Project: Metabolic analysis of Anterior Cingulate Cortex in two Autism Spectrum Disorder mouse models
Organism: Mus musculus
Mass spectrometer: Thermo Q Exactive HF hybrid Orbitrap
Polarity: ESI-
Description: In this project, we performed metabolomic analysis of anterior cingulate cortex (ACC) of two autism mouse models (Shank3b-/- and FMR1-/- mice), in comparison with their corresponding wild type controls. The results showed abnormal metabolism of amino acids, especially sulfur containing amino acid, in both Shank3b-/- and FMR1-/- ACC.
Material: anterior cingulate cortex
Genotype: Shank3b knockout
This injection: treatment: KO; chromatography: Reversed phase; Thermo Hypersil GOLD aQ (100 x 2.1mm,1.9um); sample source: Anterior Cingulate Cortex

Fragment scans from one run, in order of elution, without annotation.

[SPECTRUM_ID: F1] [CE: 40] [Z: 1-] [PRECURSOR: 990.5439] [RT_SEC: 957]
#Product m/z|norm. int.
172.9558|260
260.2015|205
302.3074|473
345.9046|206
353.9877|215
453.2103|218
501.0883|999
502.0938|756
728.2964|260
746.3046|361

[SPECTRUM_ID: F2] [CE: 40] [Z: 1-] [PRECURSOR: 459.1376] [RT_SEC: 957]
#Product m/z|norm. int.
81.8681|137
100.9377|162
203.1924|167
214.9153|206
274.7549|153
302.2786|531
306.0210|162
347.0130|148
397.2934|149
459.1355|999

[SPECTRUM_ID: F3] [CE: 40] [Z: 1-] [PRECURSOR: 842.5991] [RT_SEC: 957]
#Product m/z|norm. int.
78.9592|401
108.9966|300
255.2334|999
302.2698|446
302.3105|643
305.2480|232
433.5263|269
572.5297|226
762.5921|244
768.5444|329

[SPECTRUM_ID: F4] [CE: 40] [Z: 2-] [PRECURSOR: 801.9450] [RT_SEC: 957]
#Product m/z|norm. int.
291.1329|464
302.2719|950
302.3085|999
368.2074|484
1289.6320|564
1544.8389|785

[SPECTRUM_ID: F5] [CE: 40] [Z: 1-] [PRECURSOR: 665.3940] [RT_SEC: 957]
#Product m/z|norm. int.
91.8954|941
154.9791|865
171.9944|999
230.1954|918

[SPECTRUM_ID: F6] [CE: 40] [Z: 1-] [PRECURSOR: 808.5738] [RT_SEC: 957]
#Product m/z|norm. int.
78.9593|369
125.0011|182
152.9963|72
179.0115|45
255.2341|999
255.2651|47
419.2569|226
673.4802|240
702.5075|37
732.5522|57

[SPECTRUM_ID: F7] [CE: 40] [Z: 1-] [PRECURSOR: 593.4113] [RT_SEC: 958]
#Product m/z|norm. int.
150.1312|198
302.2978|999
349.7783|189
458.7121|223

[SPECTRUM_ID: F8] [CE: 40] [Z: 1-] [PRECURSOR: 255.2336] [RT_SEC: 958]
#Product m/z|norm. int.
118.9244|6
255.2338|999

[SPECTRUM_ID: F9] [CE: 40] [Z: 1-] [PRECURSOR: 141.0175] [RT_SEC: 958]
#Product m/z|norm. int.
57.9510|160
59.0140|999
92.9287|153

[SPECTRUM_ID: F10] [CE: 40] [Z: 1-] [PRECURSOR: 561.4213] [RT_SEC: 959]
#Product m/z|norm. int.
98.0473|97
129.9153|126
243.2149|129
302.2695|129
302.3030|275
320.2170|111
341.8162|112
436.9935|118
521.4860|103
561.4214|999

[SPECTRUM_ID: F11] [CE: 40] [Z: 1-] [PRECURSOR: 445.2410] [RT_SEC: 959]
#Product m/z|norm. int.
54.0043|196
65.9524|186
167.0106|251
445.2386|999

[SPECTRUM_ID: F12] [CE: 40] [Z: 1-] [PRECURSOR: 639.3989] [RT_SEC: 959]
#Product m/z|norm. int.
133.8390|21
224.9706|55
302.2928|71
363.1494|302
379.1446|42
381.1599|37
395.1755|999
607.3633|28
623.3713|23
639.3986|273

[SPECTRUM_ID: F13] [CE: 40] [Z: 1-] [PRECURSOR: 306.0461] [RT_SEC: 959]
#Product m/z|norm. int.
70.0248|282
91.9022|272
174.0244|999
175.0208|690
256.0384|317
288.0373|912
302.3081|971
306.0448|460

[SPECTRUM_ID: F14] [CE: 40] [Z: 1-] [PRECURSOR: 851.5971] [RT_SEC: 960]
#Product m/z|norm. int.
116.9292|183
125.8316|138
172.9722|166
213.1824|148
338.3542|149
363.1491|271
591.3422|292
607.3701|999
779.8136|150
851.5918|613

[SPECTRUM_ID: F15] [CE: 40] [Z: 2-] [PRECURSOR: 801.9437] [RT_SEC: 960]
#Product m/z|norm. int.
152.9969|815
268.2885|650
327.9251|656
564.0001|625
728.5570|999
1544.8376|748
1545.8876|828

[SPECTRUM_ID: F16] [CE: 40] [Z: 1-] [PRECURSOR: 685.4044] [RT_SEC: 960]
#Product m/z|norm. int.
210.9571|65
270.9241|34
363.0996|30
363.1497|339
365.1276|62
381.1601|999
423.1142|61
441.1256|50
459.1351|32
625.3826|579

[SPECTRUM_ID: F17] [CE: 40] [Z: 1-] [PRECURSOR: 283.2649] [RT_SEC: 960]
#Product m/z|norm. int.
256.9375|8
283.2650|999

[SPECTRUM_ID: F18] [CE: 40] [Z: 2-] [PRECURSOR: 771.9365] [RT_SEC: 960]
#Product m/z|norm. int.
111.4879|330
228.3578|302
255.2353|378
281.2475|453
290.0881|424
507.9881|410
771.9359|516
835.2794|999
1525.2972|438

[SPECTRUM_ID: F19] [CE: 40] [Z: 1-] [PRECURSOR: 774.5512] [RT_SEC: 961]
#Product m/z|norm. int.
91.0022|241
180.0618|211
302.2872|999
327.2365|668
334.0029|218
536.0253|219

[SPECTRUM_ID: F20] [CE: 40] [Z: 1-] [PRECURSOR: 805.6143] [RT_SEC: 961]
#Product m/z|norm. int.
78.9592|999
119.8958|214
140.8840|245
255.2355|335
302.3027|794
559.7950|270
644.5018|335
746.8964|256

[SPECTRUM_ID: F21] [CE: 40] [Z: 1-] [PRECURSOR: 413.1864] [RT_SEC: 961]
#Product m/z|norm. int.
154.9477|245
168.9635|999
186.9740|60
302.2834|27
381.1600|46
397.1555|22
413.1861|125

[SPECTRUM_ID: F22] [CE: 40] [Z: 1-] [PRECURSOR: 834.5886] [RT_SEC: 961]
#Product m/z|norm. int.
78.9592|999
152.9963|367
255.2327|733
281.2500|813
283.2652|592
302.2749|267
302.3148|201
419.2556|455
699.4901|433
747.4890|204

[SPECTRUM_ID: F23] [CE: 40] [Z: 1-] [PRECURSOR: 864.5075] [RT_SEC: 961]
#Product m/z|norm. int.
78.9590|57
100.9337|51
115.9211|999
130.9447|452
180.1927|44

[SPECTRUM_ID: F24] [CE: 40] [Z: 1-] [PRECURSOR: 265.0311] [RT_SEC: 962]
#Product m/z|norm. int.
50.9123|142
83.9660|122
96.9605|147
131.0139|269
132.0133|125
133.0096|999
221.0242|245
251.8799|113
265.0318|327

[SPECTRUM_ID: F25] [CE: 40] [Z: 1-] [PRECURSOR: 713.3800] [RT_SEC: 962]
#Product m/z|norm. int.
105.9817|305
172.9540|240
302.2913|999
357.1636|304
677.3503|263
713.3765|840

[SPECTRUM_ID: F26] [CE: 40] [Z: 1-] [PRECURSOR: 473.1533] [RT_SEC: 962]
#Product m/z|norm. int.
228.9304|215
302.2729|125
307.7010|82
423.1133|105
441.1301|94
473.1518|999

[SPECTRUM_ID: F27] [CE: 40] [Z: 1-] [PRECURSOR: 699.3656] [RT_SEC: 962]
#Product m/z|norm. int.
78.9594|177
255.2339|663
281.2496|999
363.1474|101
395.1756|200
423.1182|138
455.1410|222
586.1595|85
639.4021|126
699.3610|714

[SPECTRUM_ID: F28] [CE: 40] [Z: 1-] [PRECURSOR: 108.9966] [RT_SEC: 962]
#Product m/z|norm. int.
60.9753|30
74.0089|28
76.9703|999
90.9859|74
94.9810|262
108.9967|309

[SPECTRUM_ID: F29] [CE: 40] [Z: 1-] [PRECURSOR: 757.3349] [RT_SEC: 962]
#Product m/z|norm. int.
58.9279|68
60.9713|74
88.9344|80
115.9213|999
130.9444|333
302.2859|318
492.6919|82
640.6407|79
675.5010|88

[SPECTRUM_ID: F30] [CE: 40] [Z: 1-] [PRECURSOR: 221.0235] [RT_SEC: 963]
#Product m/z|norm. int.
53.9098|25
67.0109|24
89.0027|151
149.0174|25
221.0239|999

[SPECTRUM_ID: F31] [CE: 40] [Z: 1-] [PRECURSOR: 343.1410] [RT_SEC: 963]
#Product m/z|norm. int.
99.9262|367
129.9110|265
174.9535|283
176.8945|308
177.9034|398
302.2991|806
343.1405|999

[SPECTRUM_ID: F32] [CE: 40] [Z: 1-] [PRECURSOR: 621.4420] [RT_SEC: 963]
#Product m/z|norm. int.
81.5171|754
113.9989|805
144.5302|790
220.1449|999
443.9807|763

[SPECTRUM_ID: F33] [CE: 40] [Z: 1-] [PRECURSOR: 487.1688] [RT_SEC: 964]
#Product m/z|norm. int.
242.9454|166
268.7555|112
281.9956|101
302.3067|267
423.1169|180
455.1434|173
487.1678|999

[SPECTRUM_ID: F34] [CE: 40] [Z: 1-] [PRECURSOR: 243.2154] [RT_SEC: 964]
#Product m/z|norm. int.
58.0827|58
141.9288|81
142.9250|198
172.9571|75
223.2478|69
224.9506|76
243.2156|999

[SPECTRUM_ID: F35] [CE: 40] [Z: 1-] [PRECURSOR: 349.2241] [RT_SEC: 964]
#Product m/z|norm. int.
74.0965|100
149.1338|116
302.2838|412
317.1955|206
349.2237|999

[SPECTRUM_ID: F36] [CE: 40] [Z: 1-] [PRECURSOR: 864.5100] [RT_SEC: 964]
#Product m/z|norm. int.
70.9510|78
78.9594|112
94.9102|92
113.9127|80
115.9211|999
130.9444|535
302.2845|318
424.3277|90
453.7081|88
536.8677|89

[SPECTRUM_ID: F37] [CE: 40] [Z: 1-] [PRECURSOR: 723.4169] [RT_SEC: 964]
#Product m/z|norm. int.
80.8861|168
237.9721|185
361.8148|175
479.1924|999

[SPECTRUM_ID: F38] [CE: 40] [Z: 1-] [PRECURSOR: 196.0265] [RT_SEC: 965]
#Product m/z|norm. int.
65.0018|375
74.0813|269
132.0135|999
133.0098|964
176.0204|925
177.0165|518
178.0160|423

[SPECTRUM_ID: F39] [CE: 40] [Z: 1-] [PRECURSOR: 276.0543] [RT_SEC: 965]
#Product m/z|norm. int.
130.0180|999
131.0145|896
144.0330|310
145.0297|552
212.1104|252
232.0478|366
243.9466|286
276.0546|471

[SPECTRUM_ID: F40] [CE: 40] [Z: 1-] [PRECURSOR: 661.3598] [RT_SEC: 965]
#Product m/z|norm. int.
125.9345|341
149.1289|302
164.0185|296
227.8177|314
302.2716|999
302.3134|618
332.2973|347
573.2455|368
622.8105|339

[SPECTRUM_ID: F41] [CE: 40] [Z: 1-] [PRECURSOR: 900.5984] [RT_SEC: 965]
#Product m/z|norm. int.
73.0805|118
141.0176|999
146.1021|121
248.3080|134
297.2853|140
377.6727|131
497.2809|158
888.5543|138

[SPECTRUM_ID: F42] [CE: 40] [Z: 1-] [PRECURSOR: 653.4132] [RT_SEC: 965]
#Product m/z|norm. int.
62.8924|169
198.1380|208
381.1566|208
409.1905|999
653.4091|648

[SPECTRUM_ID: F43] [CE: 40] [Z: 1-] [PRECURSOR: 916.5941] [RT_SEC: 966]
#Product m/z|norm. int.
84.0237|271
245.8408|273
281.9886|309
302.2788|999
488.1464|381

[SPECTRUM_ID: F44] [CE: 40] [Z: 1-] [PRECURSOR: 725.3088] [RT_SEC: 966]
#Product m/z|norm. int.
116.9286|288
236.8340|259
298.2134|297
302.2482|227
302.2661|360
302.3029|999

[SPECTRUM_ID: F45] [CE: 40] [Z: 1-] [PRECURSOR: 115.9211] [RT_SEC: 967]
#Product m/z|norm. int.
99.9261|386
100.9263|12
115.9210|999

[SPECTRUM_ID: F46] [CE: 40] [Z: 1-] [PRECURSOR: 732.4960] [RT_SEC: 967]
#Product m/z|norm. int.
58.9044|99
78.9592|688
255.2346|999
281.2480|233
302.2960|491
552.7044|129

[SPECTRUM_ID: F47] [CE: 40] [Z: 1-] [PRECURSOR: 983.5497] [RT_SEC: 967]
#Product m/z|norm. int.
98.9131|85
115.9211|999
130.9446|362
151.1547|91
302.2810|276
344.0286|91

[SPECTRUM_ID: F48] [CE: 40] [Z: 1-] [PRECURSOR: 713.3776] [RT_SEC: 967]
#Product m/z|norm. int.
73.1007|198
87.0087|262
135.1535|231
152.0394|203
216.0420|198
381.1691|222
418.4477|212
469.1589|271
590.7051|230
713.3867|999

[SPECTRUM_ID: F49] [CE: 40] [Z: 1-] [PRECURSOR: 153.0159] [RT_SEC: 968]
#Product m/z|norm. int.
66.0048|23
75.8762|22
78.9593|72
85.9294|29
89.0029|32
133.0097|999
134.0090|40
153.0161|194

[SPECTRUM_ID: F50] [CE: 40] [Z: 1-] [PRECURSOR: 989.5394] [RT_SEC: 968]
#Product m/z|norm. int.
180.2072|77
272.2481|73
302.2628|110
302.3078|240
392.6997|77
501.0934|999
727.3096|147
745.3113|274
958.6506|77

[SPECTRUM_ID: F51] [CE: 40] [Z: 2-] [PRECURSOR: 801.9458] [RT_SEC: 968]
#Product m/z|norm. int.
129.9058|602
131.2681|562
163.7422|469
281.2511|601
310.3432|438
325.7550|506
554.1274|497
728.5573|683
1544.8713|994
1545.8718|999

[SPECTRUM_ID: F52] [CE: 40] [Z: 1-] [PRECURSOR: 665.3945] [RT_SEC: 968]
#Product m/z|norm. int.
120.9601|305
174.9996|333
302.2761|999
302.3185|641
447.6751|365
531.8668|390
548.2917|321
586.8024|323
651.3777|807
665.3939|718

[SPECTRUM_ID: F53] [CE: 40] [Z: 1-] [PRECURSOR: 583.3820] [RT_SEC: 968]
#Product m/z|norm. int.
73.0737|315
139.9348|282
296.9448|287
302.3004|999
454.8211|264
566.4389|280

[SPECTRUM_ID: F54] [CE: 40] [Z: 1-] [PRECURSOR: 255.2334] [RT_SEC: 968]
#Product m/z|norm. int.
52.0083|5
255.2338|999

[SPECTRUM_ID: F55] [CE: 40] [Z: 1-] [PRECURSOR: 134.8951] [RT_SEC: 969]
#Product m/z|norm. int.
99.9263|60
120.9779|23
134.8951|999

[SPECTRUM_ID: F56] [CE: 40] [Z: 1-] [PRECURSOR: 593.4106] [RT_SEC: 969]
#Product m/z|norm. int.
57.1520|840
68.1082|913
68.9997|904
95.5514|822
103.7969|908
119.3245|765
145.5748|858
181.0692|999
219.4997|898

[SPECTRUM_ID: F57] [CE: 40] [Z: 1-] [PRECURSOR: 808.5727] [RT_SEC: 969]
#Product m/z|norm. int.
78.9593|556
152.9951|181
255.2333|999
302.2836|888
419.2623|198
673.4756|243
704.2865|212

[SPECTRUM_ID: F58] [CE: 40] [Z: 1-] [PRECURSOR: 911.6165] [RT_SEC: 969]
#Product m/z|norm. int.
91.9323|334
194.8917|247
607.3673|913
851.5863|999
896.4766|329

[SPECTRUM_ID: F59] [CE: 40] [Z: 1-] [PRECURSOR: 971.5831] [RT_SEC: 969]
#Product m/z|norm. int.
674.9881|304
911.5562|999

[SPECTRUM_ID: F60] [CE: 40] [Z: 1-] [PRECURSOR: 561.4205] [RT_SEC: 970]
#Product m/z|norm. int.
180.0210|64
247.2527|79
248.2153|73
317.2049|82
482.0962|77
561.4192|999

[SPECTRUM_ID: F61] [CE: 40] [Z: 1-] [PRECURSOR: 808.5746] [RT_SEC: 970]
#Product m/z|norm. int.
78.9593|617
100.1242|190
125.0006|178
152.9952|216
255.2337|999
281.2519|279
302.2977|376
308.2446|190
417.2375|193
437.0527|182

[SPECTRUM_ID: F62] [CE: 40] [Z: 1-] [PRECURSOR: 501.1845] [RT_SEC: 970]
#Product m/z|norm. int.
113.8615|258
172.1776|246
253.8472|319
302.2766|615
302.3153|504
501.1827|999

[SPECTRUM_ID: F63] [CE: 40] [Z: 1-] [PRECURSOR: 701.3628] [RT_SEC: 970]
#Product m/z|norm. int.
78.9592|578
255.2346|611
256.2362|510
281.2488|545
282.2520|485
283.2625|227
302.2965|227
344.7839|196
662.7129|187
701.3632|999

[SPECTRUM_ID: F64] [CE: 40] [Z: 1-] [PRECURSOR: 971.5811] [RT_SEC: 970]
#Product m/z|norm. int.
95.8907|267
160.2099|264
727.3054|433
804.0775|323
896.5905|297
911.5525|999

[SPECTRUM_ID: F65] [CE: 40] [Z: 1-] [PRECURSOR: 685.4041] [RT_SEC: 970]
#Product m/z|norm. int.
210.9559|45
270.9226|31
302.2774|45
363.1494|399
365.1285|62
381.1602|999
423.1158|60
441.1272|75
625.3835|542

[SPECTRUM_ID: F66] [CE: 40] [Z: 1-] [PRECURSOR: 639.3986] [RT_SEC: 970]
#Product m/z|norm. int.
224.9713|51
302.2769|32
363.1500|362
379.1451|56
381.1586|35
395.1757|999
607.3724|26
623.3663|24
639.3990|310

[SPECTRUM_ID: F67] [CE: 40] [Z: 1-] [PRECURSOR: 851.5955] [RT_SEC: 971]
#Product m/z|norm. int.
102.1329|60
102.9138|60
302.2923|246
338.3723|62
363.1488|181
437.1685|161
591.3380|199
607.3723|999
628.3238|57
851.5980|521

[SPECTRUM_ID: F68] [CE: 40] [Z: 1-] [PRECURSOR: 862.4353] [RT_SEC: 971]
#Product m/z|norm. int.
78.9591|999
152.9957|265
196.8957|277
255.2328|447
281.2500|289
283.2650|285
302.2722|715
302.3140|507
525.0034|242
862.4236|316

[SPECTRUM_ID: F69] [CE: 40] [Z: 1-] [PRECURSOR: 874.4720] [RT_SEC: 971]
#Product m/z|norm. int.
78.9594|999
99.9263|349
196.8964|229
302.2734|388
302.3138|539
431.0880|248

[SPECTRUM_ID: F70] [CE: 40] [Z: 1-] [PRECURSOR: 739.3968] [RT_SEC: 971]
#Product m/z|norm. int.
67.8792|236
172.9592|310
302.2773|999
302.3192|403
451.1639|300
495.1723|436
513.1753|300
541.8723|245
607.4927|271

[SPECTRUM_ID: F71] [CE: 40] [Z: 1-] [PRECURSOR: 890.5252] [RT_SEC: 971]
#Product m/z|norm. int.
96.9601|42
100.0549|27
100.9343|43
112.9824|26
115.9211|999
116.9289|28
130.9446|439
346.6727|27

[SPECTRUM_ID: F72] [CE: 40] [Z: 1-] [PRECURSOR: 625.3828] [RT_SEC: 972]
#Product m/z|norm. int.
210.9563|58
363.1497|315
365.1285|73
381.1602|999
609.3499|25
625.3827|189

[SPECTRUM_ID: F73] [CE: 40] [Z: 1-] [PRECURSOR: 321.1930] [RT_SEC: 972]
#Product m/z|norm. int.
76.9703|396
94.9809|93
134.9942|39
149.1280|43
150.9905|48
287.1514|54
302.2885|138
303.1831|322
305.1617|65
321.1924|999

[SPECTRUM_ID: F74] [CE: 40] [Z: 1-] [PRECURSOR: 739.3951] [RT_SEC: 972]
#Product m/z|norm. int.
68.9962|325
206.0422|288
284.0684|332
302.1516|347
302.3007|999
311.7155|296
451.1602|456
467.0106|341

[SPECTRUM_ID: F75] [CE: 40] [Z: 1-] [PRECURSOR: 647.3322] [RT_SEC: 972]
#Product m/z|norm. int.
74.9725|263
78.9591|353
255.2339|999
302.2767|466
302.3109|346
384.8656|305
390.3756|769
391.2240|383
647.3333|514

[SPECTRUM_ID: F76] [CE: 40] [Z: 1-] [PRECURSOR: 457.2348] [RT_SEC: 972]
#Product m/z|norm. int.
78.9594|999
152.9966|992
192.9067|243
305.0883|242
346.8117|249
435.2598|224

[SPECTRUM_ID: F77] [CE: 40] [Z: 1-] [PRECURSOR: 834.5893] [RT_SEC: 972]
#Product m/z|norm. int.
78.9594|753
125.0014|335
152.9964|152
255.2339|953
281.2495|999
283.2653|132
419.2578|208
673.4894|114
699.4984|475
732.4869|94

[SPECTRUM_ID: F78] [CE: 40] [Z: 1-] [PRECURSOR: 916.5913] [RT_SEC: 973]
#Product m/z|norm. int.
255.2334|383
260.0113|430
302.2910|999
419.9217|384

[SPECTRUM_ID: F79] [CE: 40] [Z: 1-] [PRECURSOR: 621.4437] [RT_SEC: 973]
#Product m/z|norm. int.
56.4826|514
59.0139|999
67.2542|576
134.5893|553
179.2381|558
232.5733|554
320.5139|638
345.4224|549
621.4398|874

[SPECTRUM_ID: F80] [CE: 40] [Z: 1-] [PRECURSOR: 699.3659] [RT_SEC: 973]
#Product m/z|norm. int.
78.9593|107
179.0115|27
255.2337|702
281.2495|999
363.1502|46
395.1747|79
423.1152|43
455.1428|76
639.3966|88
699.3611|267

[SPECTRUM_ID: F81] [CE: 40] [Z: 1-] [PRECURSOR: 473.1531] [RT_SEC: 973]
#Product m/z|norm. int.
228.9299|201
302.2884|314
396.9791|77
423.1154|215
441.1275|143
473.1526|999

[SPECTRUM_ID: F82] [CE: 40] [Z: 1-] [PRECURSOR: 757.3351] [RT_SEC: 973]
#Product m/z|norm. int.
57.0752|78
115.9210|999
130.9446|443
281.2475|125

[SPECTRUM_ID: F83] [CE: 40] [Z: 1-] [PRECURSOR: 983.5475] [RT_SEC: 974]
#Product m/z|norm. int.
92.8901|69
115.9211|999
130.9445|310
302.2913|364
736.6751|83

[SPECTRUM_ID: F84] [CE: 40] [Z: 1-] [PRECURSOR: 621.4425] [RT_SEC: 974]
#Product m/z|norm. int.
59.0140|640
73.0758|690
87.9705|637
115.8410|589
302.2877|999

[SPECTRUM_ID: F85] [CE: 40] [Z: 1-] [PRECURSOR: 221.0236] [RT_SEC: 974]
#Product m/z|norm. int.
71.9628|34
77.9207|41
87.0067|36
89.0028|91
177.0175|33
221.0241|999

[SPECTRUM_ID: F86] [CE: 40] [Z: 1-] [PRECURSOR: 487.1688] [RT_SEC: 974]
#Product m/z|norm. int.
114.8871|71
242.9463|147
302.2798|251
423.1181|174
455.1413|124
487.1676|999

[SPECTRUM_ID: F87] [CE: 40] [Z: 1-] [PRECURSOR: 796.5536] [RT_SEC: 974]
#Product m/z|norm. int.
59.0140|256
255.2338|903
281.2505|999
282.2525|294
302.2746|461
302.3142|513
303.2306|253
424.2391|249
713.4362|246
744.5521|565

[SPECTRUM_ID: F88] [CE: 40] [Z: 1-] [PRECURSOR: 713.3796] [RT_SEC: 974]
#Product m/z|norm. int.
302.2925|999
469.1596|281
708.4108|185
713.3757|504

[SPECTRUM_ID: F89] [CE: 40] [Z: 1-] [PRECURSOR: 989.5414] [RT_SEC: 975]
#Product m/z|norm. int.
201.8121|95
218.9968|93
422.4669|93
432.0432|90
501.0931|999
727.2979|243
745.3155|217

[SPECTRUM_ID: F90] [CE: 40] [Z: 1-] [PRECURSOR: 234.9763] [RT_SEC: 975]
#Product m/z|norm. int.
59.0140|999
148.9394|44
190.9868|28
207.9529|55
234.9758|35

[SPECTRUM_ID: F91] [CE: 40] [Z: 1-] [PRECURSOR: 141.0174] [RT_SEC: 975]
#Product m/z|norm. int.
59.0141|999
129.9001|259

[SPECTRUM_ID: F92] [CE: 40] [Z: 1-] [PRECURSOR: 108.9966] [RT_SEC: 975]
#Product m/z|norm. int.
60.9754|80
75.1102|32
76.9703|999
90.9860|36
94.9810|268
96.1006|29
108.9967|287

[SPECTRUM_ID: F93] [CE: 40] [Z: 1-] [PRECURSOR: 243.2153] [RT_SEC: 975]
#Product m/z|norm. int.
51.9427|65
60.9211|67
130.8683|67
142.9252|109
172.9518|81
227.1819|93
243.2156|999

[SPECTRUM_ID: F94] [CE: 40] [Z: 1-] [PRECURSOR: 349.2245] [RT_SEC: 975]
#Product m/z|norm. int.
54.9311|88
302.2933|397
317.1972|207
349.2235|999

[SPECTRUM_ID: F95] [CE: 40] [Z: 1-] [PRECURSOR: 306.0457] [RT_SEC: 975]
#Product m/z|norm. int.
50.3072|770
63.2123|770
95.9581|780
114.1795|943
268.9471|999

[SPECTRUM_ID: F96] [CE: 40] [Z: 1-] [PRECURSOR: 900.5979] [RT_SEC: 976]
#Product m/z|norm. int.
62.4699|115
141.0176|999
302.2787|442
309.5486|127

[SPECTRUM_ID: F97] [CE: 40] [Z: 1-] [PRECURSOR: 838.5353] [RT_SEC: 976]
#Product m/z|norm. int.
59.0140|278
78.9596|999
152.9967|567
281.2495|976
283.2650|739
327.2325|931
331.2637|581
419.2572|311
751.5277|461
838.5423|437

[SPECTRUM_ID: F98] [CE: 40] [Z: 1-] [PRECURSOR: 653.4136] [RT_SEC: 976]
#Product m/z|norm. int.
97.9704|150
150.9830|192
409.1890|999
638.6547|174
653.4092|491

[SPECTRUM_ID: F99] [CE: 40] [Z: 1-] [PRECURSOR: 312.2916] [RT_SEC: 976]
#Product m/z|norm. int.
106.9933|155
172.9643|142
218.8690|143
250.9258|145
302.2761|164
312.2907|999

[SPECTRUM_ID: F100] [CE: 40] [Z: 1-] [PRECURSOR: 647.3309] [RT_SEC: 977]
#Product m/z|norm. int.
78.9591|343
96.9086|185
181.1638|208
255.2330|602
302.2664|224
302.3090|597
372.4551|181
390.3796|214
647.3283|999

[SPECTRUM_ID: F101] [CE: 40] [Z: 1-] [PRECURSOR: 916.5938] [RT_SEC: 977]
#Product m/z|norm. int.
78.9593|784
95.8895|808
163.2117|920
311.2018|827
499.8271|999
688.4490|926
789.2177|917

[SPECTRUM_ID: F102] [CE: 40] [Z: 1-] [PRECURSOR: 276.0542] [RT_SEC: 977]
#Product m/z|norm. int.
130.0177|999
131.0143|786
144.0330|429
145.0297|403
171.0475|248
238.9610|239
276.0527|286

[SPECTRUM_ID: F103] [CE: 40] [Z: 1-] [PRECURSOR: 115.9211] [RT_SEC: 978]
#Product m/z|norm. int.
99.9261|386
100.9263|12
115.9210|999

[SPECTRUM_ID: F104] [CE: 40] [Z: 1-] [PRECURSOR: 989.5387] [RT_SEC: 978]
#Product m/z|norm. int.
99.0481|109
302.2818|345
310.7610|92
499.3225|92
501.0928|999
527.3921|91
539.2422|102
727.3019|295
745.3115|342
805.0587|111

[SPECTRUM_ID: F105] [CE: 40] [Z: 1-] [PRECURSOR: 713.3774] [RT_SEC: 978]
#Product m/z|norm. int.
55.3402|384
63.1770|340
70.4296|298
77.2398|357
125.7605|307
176.9763|328
212.6359|307
324.5930|365
713.3790|999

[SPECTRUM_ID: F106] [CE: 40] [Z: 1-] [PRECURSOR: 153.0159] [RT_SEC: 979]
#Product m/z|norm. int.
54.9542|23
78.9593|50
89.0029|32
133.0097|999
134.0085|48
149.1198|24
153.0164|171

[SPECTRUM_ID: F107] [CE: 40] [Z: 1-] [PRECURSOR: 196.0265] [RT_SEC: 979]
#Product m/z|norm. int.
80.9707|378
132.0130|999
133.0101|713
147.9353|303
176.0206|638
177.0176|333

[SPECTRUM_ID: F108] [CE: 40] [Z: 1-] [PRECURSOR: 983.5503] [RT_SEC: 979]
#Product m/z|norm. int.
115.9211|999
130.9450|352
300.2740|95
302.2996|127
468.8427|94
821.0074|87

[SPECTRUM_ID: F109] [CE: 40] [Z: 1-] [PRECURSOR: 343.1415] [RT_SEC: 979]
#Product m/z|norm. int.
99.9262|444
116.9074|342
177.9036|460
245.9027|424
254.2437|382
296.7863|351
302.2764|428
302.3080|430
343.1405|999

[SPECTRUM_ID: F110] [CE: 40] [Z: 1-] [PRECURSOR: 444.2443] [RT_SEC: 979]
#Product m/z|norm. int.
107.1263|234
155.0562|194
302.2849|299
343.7756|209
444.2451|999

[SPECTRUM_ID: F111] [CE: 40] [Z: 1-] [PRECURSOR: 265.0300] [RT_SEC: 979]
#Product m/z|norm. int.
89.0715|219
96.9605|362
131.0144|243
133.0094|999
190.9057|187
217.7986|173
265.0310|290

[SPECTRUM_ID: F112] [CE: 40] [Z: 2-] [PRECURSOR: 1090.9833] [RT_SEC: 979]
#Product m/z|norm. int.
203.7070|597
290.0888|999
317.8245|620

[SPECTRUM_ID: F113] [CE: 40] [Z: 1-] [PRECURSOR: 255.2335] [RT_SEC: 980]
#Product m/z|norm. int.
166.9951|5
255.2338|999

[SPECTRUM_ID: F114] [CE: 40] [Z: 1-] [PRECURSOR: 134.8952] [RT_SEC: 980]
#Product m/z|norm. int.
99.9264|51
99.9924|11
120.9773|16
134.8951|999

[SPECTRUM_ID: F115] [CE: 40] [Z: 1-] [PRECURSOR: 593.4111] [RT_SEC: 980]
#Product m/z|norm. int.
78.9819|207
89.9118|192
144.8401|199
186.8127|212
302.2848|999

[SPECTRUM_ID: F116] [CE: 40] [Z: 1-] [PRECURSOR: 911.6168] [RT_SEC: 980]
#Product m/z|norm. int.
81.9278|281
302.3065|880
496.3886|334
607.3730|690
851.5914|999
852.8466|371

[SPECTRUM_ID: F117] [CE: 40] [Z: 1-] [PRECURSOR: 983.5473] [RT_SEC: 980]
#Product m/z|norm. int.
80.9484|94
115.9210|999
130.9447|255
289.7870|90
302.2873|306
375.3675|108
520.4392|98

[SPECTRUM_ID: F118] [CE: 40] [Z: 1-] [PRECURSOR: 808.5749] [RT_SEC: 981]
#Product m/z|norm. int.
78.9591|974
111.0234|263
129.9108|269
145.9001|261
255.2327|999
283.2649|776
303.2330|570
316.1995|309
317.2481|614
721.4633|310
